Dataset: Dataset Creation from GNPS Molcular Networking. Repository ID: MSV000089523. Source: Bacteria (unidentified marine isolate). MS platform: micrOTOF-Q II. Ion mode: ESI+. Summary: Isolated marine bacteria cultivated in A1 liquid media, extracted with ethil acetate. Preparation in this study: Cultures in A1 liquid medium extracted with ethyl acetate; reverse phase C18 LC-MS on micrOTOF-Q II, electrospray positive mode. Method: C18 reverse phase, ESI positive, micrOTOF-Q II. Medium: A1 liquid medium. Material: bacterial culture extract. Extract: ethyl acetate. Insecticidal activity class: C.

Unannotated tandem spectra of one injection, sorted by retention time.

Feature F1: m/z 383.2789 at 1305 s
strong (>30%): 324.324
medium (5-30%): 383.278
weak (<5%): 325.329

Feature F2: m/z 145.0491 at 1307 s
strong (>30%): 112.020 113.026
medium (5-30%): 112.847 114.011 126.026

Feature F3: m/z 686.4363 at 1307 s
strong (>30%): 397.293 415.304 416.305
medium (5-30%): 97.024 398.294 413.287

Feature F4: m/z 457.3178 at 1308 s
strong (>30%): 417.333
medium (5-30%): 95.081 98.063 105.065 107.084 109.095 289.152 353.214 381.301 384.333 385.338 399.307 402.340 418.340 439.327 440.339 442.252 455.308

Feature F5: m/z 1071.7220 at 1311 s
strong (>30%): 383.278 401.289 417.335 493.335
medium (5-30%): 313.270 331.284 384.277 399.318 402.292 418.335 475.329 494.339 563.339 655.383
weak (<5%): 419.343 476.326

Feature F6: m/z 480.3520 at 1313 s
strong (>30%): 115.071 439.313 480.346
medium (5-30%): 97.064 110.060 159.146 295.248 296.309 336.269 373.136 406.257 409.321 418.345 427.317 440.323 463.318 478.279 478.411

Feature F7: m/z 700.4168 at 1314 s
strong (>30%): 387.273
medium (5-30%): 109.029 369.263 370.262 388.278 503.320
weak (<5%): 389.281

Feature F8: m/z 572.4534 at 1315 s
strong (>30%): 283.262
medium (5-30%): 97.058 97.101 117.093 133.077 284.270 285.271 309.238 349.134 393.393 399.316 401.280 401.412 417.326 468.190 518.344 542.430 556.425

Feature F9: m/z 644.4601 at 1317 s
strong (>30%): 315.197
medium (5-30%): 97.069 270.024 274.061 287.181 300.051 304.159 331.228 335.208 371.265 394.309 436.140 469.238 528.255 624.352 627.408 641.291 642.418

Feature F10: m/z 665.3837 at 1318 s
strong (>30%): 369.256 370.258 387.274
medium (5-30%): 107.045 173.137 259.128 299.241 328.160 349.239 359.253 372.271 378.123 503.318 504.313 523.488 551.494 662.401 663.504

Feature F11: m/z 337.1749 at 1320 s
strong (>30%): 91.042 94.033 97.095 106.074 107.082 111.078 119.086 124.071 222.991 246.091 274.963 280.128 289.263 296.215 317.210 319.156 320.034 335.232

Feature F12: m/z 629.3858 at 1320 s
strong (>30%): 315.200
medium (5-30%): 269.197 274.141 315.068 316.193 317.206 318.222 411.347 418.324 583.483 627.372
weak (<5%): 111.044 141.070 270.191 281.165 417.330

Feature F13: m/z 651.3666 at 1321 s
strong (>30%): 337.178 383.281 401.289 649.417
medium (5-30%): 109.023 269.118 279.187 287.148 291.089 336.234 338.161 342.206 369.268 424.196 457.314 458.220 537.495 648.440

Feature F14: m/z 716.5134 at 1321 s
strong (>30%): 716.505
medium (5-30%): 130.050 284.192 291.225 315.196 399.195 401.196 404.273 412.307 415.302 459.206 468.219 469.289 535.306 565.315 608.353 713.515 714.453

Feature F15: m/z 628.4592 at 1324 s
strong (>30%): 315.198 331.099 459.324 626.417 628.453
medium (5-30%): 130.054 260.109 268.996 293.152 298.174 323.168 392.294 410.316 419.183 445.214 482.367 610.322 625.426

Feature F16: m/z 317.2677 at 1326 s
strong (>30%): 95.080 109.105 299.257
medium (5-30%): 91.048 93.062 97.103 103.042 105.059 110.098 111.141 119.055 120.085 121.059 123.116 125.139 300.264 315.081 315.199

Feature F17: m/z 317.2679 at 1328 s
strong (>30%): 95.080 299.259 300.254
medium (5-30%): 97.097 105.062 107.083 109.104 111.124 122.056 123.135 125.129 128.044 137.129 162.802 263.225 267.183 284.090 315.191

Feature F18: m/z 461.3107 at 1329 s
strong (>30%): 299.255 461.310
medium (5-30%): 97.023 130.068 300.253 301.257 303.151 443.313
weak (<5%): 341.264

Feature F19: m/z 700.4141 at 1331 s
strong (>30%): 387.273
medium (5-30%): 369.263 370.266 388.277
weak (<5%): 503.319

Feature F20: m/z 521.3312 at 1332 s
strong (>30%): 369.262 387.271
medium (5-30%): 270.081 288.088 343.279 370.259 371.272 388.272 404.125
weak (<5%): 95.083 97.028 109.033 109.099 137.129

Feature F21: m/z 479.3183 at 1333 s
strong (>30%): 299.258
medium (5-30%): 95.080 109.099 300.258 317.265 369.264 461.285 477.332
weak (<5%): 121.098 123.134 311.205 370.258 412.199 460.309

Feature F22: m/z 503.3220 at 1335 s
strong (>30%): 501.302
medium (5-30%): 369.260

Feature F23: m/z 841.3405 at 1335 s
strong (>30%): 501.284 705.362 706.374 707.363
medium (5-30%): 116.067 293.208 296.266 308.147 363.079 365.089 365.213 369.189 444.230 475.348 529.328 544.322 616.177 728.330

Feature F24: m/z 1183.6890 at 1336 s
strong (>30%): 705.363 706.366
medium (5-30%): 369.267 370.267 387.271 388.279 501.302 502.304 521.337 700.410 701.411 707.367
weak (<5%): 503.311

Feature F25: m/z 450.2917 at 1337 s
strong (>30%): 326.268 397.310
medium (5-30%): 105.068 107.076 271.199 292.129 305.249 307.144 308.274 312.281 327.274 379.298 381.347 395.272 398.316 399.327 433.323 448.239

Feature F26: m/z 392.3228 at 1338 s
strong (>30%): 392.324
medium (5-30%): 271.120 375.249
weak (<5%): 91.053 105.074 107.101 109.058 121.030 122.063 139.035 144.936 313.211 317.242 319.271 337.263 347.064 359.187 390.300

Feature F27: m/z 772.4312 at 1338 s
strong (>30%): 383.271 401.286 501.294
medium (5-30%): 96.082 100.046 127.036 206.960 298.195 372.345 384.276 402.288 403.277 498.115 502.316 557.328 680.353 739.374 756.482

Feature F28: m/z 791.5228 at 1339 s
strong (>30%): 477.245 605.549 791.513
medium (5-30%): 301.722 316.107 327.139 332.164 376.172 478.258 501.293 502.313 535.265 606.551 666.421 706.370
weak (<5%): 412.251 536.307 775.418

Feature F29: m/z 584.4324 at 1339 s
strong (>30%): 451.312 469.327 501.301 582.398
medium (5-30%): 95.085 107.085 116.068 293.160 343.214 437.276 467.316 470.347 487.326 502.273 504.369 549.272 567.420 570.169

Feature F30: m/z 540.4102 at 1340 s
strong (>30%): 117.088 283.262 325.259 343.279 344.274 349.235 357.228 389.162 523.358 524.384 537.319 538.407
medium (5-30%): 135.101 251.090 297.236 317.205 421.271 426.109

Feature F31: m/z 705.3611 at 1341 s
strong (>30%): 705.365
medium (5-30%): 389.278
weak (<5%): 101.054 278.116 364.096 369.258 371.257 387.276 388.276 390.287 411.270 415.317 428.192 503.309 543.314 544.308 685.490 703.497

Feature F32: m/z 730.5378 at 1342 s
strong (>30%): 115.069 117.086 291.223 297.258 303.127 318.126 332.210 338.099 351.182 369.257 389.196 396.072 435.197 495.319 539.301 579.388 715.499 728.481

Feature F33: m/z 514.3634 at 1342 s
strong (>30%): 117.088 269.210 275.194 290.012 291.250 321.220 326.163 353.125 413.266 414.270 417.219 433.168 471.191 477.296 499.358 511.490 512.339 514.371

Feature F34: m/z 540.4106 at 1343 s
strong (>30%): 97.064 101.062 115.064 117.078 292.051 293.194 309.234 317.252 343.274 352.279 353.317 354.303 365.172 401.277 426.105 427.099 523.390 524.401

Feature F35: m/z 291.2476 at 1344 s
strong (>30%): 106.073 108.048 116.872 121.059 136.034 244.128 254.236 257.189 289.090
medium (5-30%): 260.110

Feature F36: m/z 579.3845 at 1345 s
strong (>30%): 95.082 288.190 309.211 353.205 381.318 382.312 399.332 417.330 559.379 577.265 577.393
medium (5-30%): 125.111 266.167 271.202 308.131 398.332 401.171 466.140

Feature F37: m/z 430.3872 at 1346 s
strong (>30%): 311.294 430.385
medium (5-30%): 312.295

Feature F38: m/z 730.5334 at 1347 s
strong (>30%): 730.532
medium (5-30%): 291.214 315.256 343.271 349.249 362.160 407.287 409.286 439.287 695.485 716.515 728.510
weak (<5%): 293.211 465.338 538.509 574.265 715.498 727.562

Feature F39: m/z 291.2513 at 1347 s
strong (>30%): 95.080 96.037 105.076 111.075 114.972 132.123 257.183 272.145 273.143 277.186 289.236
medium (5-30%): 61.949 131.977 273.053

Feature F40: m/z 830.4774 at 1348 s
strong (>30%): 415.307 416.302
medium (5-30%): 145.057 291.890 328.115 345.114 346.114 397.296 397.411 401.277 417.308 418.250 507.346 597.364 598.354 600.352 615.762 616.360

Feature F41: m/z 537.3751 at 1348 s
strong (>30%): 115.071 157.121 273.204 457.339 523.384 535.295
medium (5-30%): 95.068 142.080 299.256 323.198 325.206 343.296 353.218 354.288 407.149 419.237 452.279 459.272

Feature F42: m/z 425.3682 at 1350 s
strong (>30%): 322.307
medium (5-30%): 121.101 133.099 323.312 423.290
weak (<5%): 406.261

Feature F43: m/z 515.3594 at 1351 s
strong (>30%): 106.079 137.063 290.074 315.198 318.176 341.326 377.206 430.393 438.162 441.274 452.199 459.279 480.343 496.200 499.330 501.302 513.296 515.367

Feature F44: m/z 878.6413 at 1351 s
strong (>30%): 105.066 109.033 291.003 359.217 375.187 401.263 402.058 418.263 431.362 448.205 455.277 459.146 473.334 518.274 745.413 746.403 770.623 863.600

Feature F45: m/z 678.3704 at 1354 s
strong (>30%): 678.375
weak (<5%): 313.279 314.275 315.278 316.282 332.284 515.318 516.329 673.665 676.467

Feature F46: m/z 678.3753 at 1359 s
strong (>30%): 678.373
medium (5-30%): 515.320
weak (<5%): 130.039 332.286 516.321

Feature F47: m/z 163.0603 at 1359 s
strong (>30%): 103.061 105.071 122.054 123.079 130.061
medium (5-30%): 161.080

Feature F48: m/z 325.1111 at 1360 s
strong (>30%): 98.976 100.077 105.059 109.061 110.072 113.022 113.063 121.054 130.060 141.079 145.049 148.073 260.196 268.166 289.120 291.212 305.183 308.291

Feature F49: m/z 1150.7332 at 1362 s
strong (>30%): 299.256 313.272 317.267 331.283 496.346 501.302 672.412 673.415 677.372
medium (5-30%): 300.262 314.274 318.269 325.115 332.288 479.319 493.331 497.349 678.371

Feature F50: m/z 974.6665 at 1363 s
strong (>30%): 317.268 501.302
medium (5-30%): 299.258 300.259 318.271 479.319 480.323 496.346 497.348 502.302

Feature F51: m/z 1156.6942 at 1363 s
strong (>30%): 501.301 677.370
medium (5-30%): 502.303 503.303 672.410 678.372 679.371

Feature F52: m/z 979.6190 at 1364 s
strong (>30%): 501.301 502.305
medium (5-30%): 503.307

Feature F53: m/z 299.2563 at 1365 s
strong (>30%): 95.080 116.052 117.063 124.122 129.066 149.133 162.940 255.100 256.048 265.217 279.254 283.204 289.723 299.253
medium (5-30%): 97.054 115.059 145.057 286.719

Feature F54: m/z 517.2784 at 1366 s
strong (>30%): 517.277
medium (5-30%): 103.072 105.070 109.021 121.061 270.056 271.056 288.085 313.177 334.203 355.241 356.248 378.250 404.125 465.278 492.254 503.281 515.350

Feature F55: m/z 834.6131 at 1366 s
strong (>30%): 357.268 501.292 502.295 503.306 819.573 834.621
medium (5-30%): 117.089 285.247 409.294 415.237 416.340 429.272 466.330 542.295 631.364 650.245 673.368 691.385

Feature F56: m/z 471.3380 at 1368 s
strong (>30%): 95.083 107.078 285.222 295.270 297.145 305.219 333.174 384.229 384.721 411.284 437.313 442.306 451.330 454.315 455.312 469.029 469.246 469.295

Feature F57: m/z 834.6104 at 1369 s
strong (>30%): 501.311 817.403 834.616
medium (5-30%): 130.062 299.268 408.282 415.251 417.225 440.202 475.314 488.252 502.300 511.450 517.274 529.316 531.309 783.439 820.515

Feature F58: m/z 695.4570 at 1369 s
strong (>30%): 381.168 695.455
medium (5-30%): 105.068 382.174 409.292 439.220 501.304 693.370
weak (<5%): 109.096 295.133 363.157 379.161 383.175 393.197 412.241 423.290 439.365 440.208

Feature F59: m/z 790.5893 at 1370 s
strong (>30%): 501.302 605.548 790.580
medium (5-30%): 291.230 313.160 349.249 368.122 390.257 415.302 427.242 507.356 593.375 706.479 755.482 773.578 774.576 775.558 782.263

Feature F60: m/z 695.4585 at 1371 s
strong (>30%): 695.453
medium (5-30%): 105.069 381.178 439.216
weak (<5%): 106.077 295.124 305.118 335.204 382.176 393.272 401.281 424.383 427.300 440.227 503.298 536.357 692.472 693.392

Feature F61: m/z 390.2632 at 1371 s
strong (>30%): 326.268 390.268
medium (5-30%): 96.075 98.978 105.067 108.037 108.086 149.022 280.261 294.212 318.204 327.267 337.186 345.328 353.251 355.275 388.381
weak (<5%): 356.180

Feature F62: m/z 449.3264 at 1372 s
strong (>30%): 381.316 399.328
medium (5-30%): 95.083 98.981 105.063 109.097 121.099 304.130 325.247 339.258 355.254 363.310 379.300 397.311 430.262 431.267 447.326 449.327

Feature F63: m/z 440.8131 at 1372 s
strong (>30%): 105.064 107.050 110.082 117.091 125.135 277.301 317.171 321.190 327.229 344.217 363.265 371.317 380.152 407.321 409.326 437.300 438.324 439.296

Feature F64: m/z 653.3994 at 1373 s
strong (>30%): 105.072 537.472 651.434
medium (5-30%): 147.075 295.165 309.192 335.217 373.212 381.195 383.271 401.290 441.259 457.321 459.294 501.304 502.300 503.326 650.428

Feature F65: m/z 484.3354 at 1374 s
strong (>30%): 110.061 484.330
medium (5-30%): 103.051 105.070 112.061 116.051 175.174 291.212 292.130 319.234 321.200 347.199 429.267 439.159 466.328 467.334 469.334 482.353

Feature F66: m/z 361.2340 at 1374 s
strong (>30%): 361.231
weak (<5%): 91.048 105.064 119.084 141.068 283.146 297.220 303.112 305.103 323.161 324.187 337.135 341.780 342.135 345.134 346.077 359.232 359.344

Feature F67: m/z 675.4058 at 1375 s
strong (>30%): 313.274 314.279 331.282 332.290
medium (5-30%): 105.068 109.098 127.036 315.276 325.117 333.290 361.233 655.470 673.480
weak (<5%): 95.081 339.117 402.293 515.308 641.399

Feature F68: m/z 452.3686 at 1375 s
strong (>30%): 381.312 383.328 399.325
medium (5-30%): 105.072 109.094 114.089 119.085 144.078 263.186 363.306 365.318 382.314 397.312 400.338 401.343 417.336 418.326 450.322

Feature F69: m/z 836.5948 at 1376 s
strong (>30%): 501.297 836.585
medium (5-30%): 277.140 335.243 341.175 361.106 361.225 427.241 450.173 457.340 473.342 501.468 516.312 611.424 680.403 804.138 819.567 820.566

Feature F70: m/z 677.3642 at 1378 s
strong (>30%): 677.370
weak (<5%): 105.068 106.069 109.096 313.266 315.269 316.280 331.280 332.283 333.282 361.235 374.217 515.326 516.310 523.473 661.455 663.417 675.472

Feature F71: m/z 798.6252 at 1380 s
strong (>30%): 798.621
weak (<5%): 98.091 109.099 275.119 305.105 311.090 355.119 355.267 398.340 399.224 415.295 422.239 429.168 456.462 557.486 745.554 781.544 794.193

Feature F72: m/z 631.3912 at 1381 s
strong (>30%): 105.067
medium (5-30%): 103.060 106.070 121.061 133.081 310.192 315.182 361.234 373.221 612.431 614.428 616.451 629.466
weak (<5%): 147.090 355.187 360.216 595.318 628.434

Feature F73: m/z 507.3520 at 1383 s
strong (>30%): 397.292 415.304
medium (5-30%): 97.025 109.027 398.295 416.305
weak (<5%): 271.261 327.288

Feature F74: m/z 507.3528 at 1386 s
strong (>30%): 397.293 415.304
medium (5-30%): 95.081 97.024 109.027 109.099 145.048 271.265 398.297 416.309
weak (<5%): 127.038
